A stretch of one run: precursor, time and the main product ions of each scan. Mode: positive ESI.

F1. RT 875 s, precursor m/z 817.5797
299.1988 6
319.2364 11
338.2553 8
353.2371 5
354.2714 13
355.2627 57
356.2672 48
372.2795 10
373.2690 100
374.2752 44
375.2612 10
391.2936 10
408.3101 19
409.3256 8
410.3110 7
412.3044 5
413.1211 4
425.3146 5
427.2576 4
508.2473 5
782.5573 18
800.5776 6

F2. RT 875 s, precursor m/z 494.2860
277.2086 6
291.1348 6
301.1778 5
331.1821 6
359.2307 5
366.2159 7
387.3133 4
406.1701 17
434.1815 8
436.2369 100
437.2347 23
446.2041 5
449.1968 8
450.2135 5
462.2515 8
463.2526 5
464.2329 85
465.2335 27
466.2339 5
475.1654 7
479.2889 6
492.2882 15

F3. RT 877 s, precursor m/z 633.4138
105.0705 31
121.1037 32
133.0871 100
273.0936 34
289.2039 36
290.1993 34
299.1945 69
307.7052 34
333.2542 50
353.2155 34
373.2700 46
378.2348 31
414.2812 44
426.1998 33
431.2711 32
473.3617 36
509.3257 58
520.3162 41
613.2785 34
617.4135 32
630.3937 33
631.3272 35

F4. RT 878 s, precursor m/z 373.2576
105.0714 6
107.0779 6
119.0806 11
135.1148 5
270.2406 100
271.1656 7
275.1811 4
284.1351 4
301.2080 7
313.1646 6
320.2288 4
326.2087 5
337.2307 7
343.1847 5
345.0847 4
346.2053 4
353.2451 21
354.2673 7
355.2610 59
356.2646 19
371.2644 18
373.2538 44

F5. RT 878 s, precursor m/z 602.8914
107.0807 18
121.0687 17
133.0822 24
286.1820 20
303.1819 19
318.1784 18
332.1312 21
341.0902 18
349.1873 17
351.2108 23
355.2314 22
369.2266 19
419.1595 19
425.1796 21
425.2881 18
428.2692 17
431.2589 19
486.2506 18
509.1548 17
584.3082 22
600.3488 18
601.3277 100

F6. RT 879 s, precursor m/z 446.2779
93.0615 3
112.0420 3
136.0595 18
137.0484 12
153.0370 4
270.0773 3
274.1592 4
275.1895 4
287.2034 3
291.1663 4
315.9758 5
319.1798 3
321.2188 3
327.0938 3
367.3394 3
373.2102 4
426.2630 6
427.2324 4
430.2488 5
431.2378 3
444.2827 8
446.2731 100

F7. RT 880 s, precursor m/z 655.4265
105.0710 57
130.0406 63
136.0629 78
289.1962 72
293.2096 73
294.1104 61
295.6882 50
307.1981 54
307.7104 86
308.2112 52
311.2205 52
327.1846 73
331.1678 72
333.2028 100
350.1851 48
353.2277 71
354.1773 67
377.2388 61
445.2154 61
636.2184 49
637.8951 63
653.3574 71

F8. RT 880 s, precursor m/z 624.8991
255.1668 27
283.1836 32
291.1950 30
295.1714 42
305.1581 30
316.1129 31
351.2223 36
371.2678 36
382.3112 37
383.1391 32
397.1588 53
397.3485 27
398.3156 30
427.3128 55
484.2654 30
491.1710 33
588.1083 28
597.1469 28
604.3520 36
608.2740 43
622.3281 100
623.3476 65

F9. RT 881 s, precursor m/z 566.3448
131.0849 8
133.0870 3
250.1800 3
285.1058 4
296.1857 3
298.1018 4
355.1506 3
355.2677 6
356.2659 7
360.1887 3
362.1899 3
446.2135 5
448.2446 3
459.2472 3
479.1906 5
495.1129 3
522.2040 4
551.2906 4
563.2889 5
564.2051 5
564.3532 8
566.3472 100

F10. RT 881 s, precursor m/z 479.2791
95.0816 44
105.0627 28
106.0708 23
109.0993 40
120.0738 28
123.0845 22
130.0601 28
270.1008 23
318.1163 25
324.0949 25
371.2487 26
382.3190 24
394.1619 43
398.3361 23
409.3095 26
425.1590 24
426.2623 23
427.2237 27
448.2073 24
463.2233 30
464.2594 26
477.2362 100

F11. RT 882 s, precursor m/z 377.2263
113.0252 6
118.0678 6
146.0568 13
174.1666 4
262.0690 5
270.2461 20
271.2489 7
274.1234 7
277.2162 7
281.1715 6
289.1423 9
291.1703 8
295.2263 7
303.1604 5
305.1284 5
319.1837 100
320.1786 21
321.1592 5
327.1591 9
347.1789 6
361.1664 8
375.2207 10

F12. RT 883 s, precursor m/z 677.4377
109.0270 16
117.0866 12
133.0815 11
273.0967 15
289.2069 15
299.2068 11
332.0883 12
347.1846 16
349.2013 43
350.2379 11
351.2149 100
352.2101 24
353.2276 41
359.2514 13
365.2306 14
369.2218 16
373.7432 23
397.2505 23
509.3293 13
660.3214 23
674.3844 12
675.3267 21

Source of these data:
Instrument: micrOTOF-Q II
Preparation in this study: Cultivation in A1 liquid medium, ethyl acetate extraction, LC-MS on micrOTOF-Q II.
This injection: run type: medium control; material: bacterial culture extract; medium: A1 liquid medium; method: micrOTOF-Q II; extract: ethyl acetate
Study: Marine Bacteria from Sao / Brazil
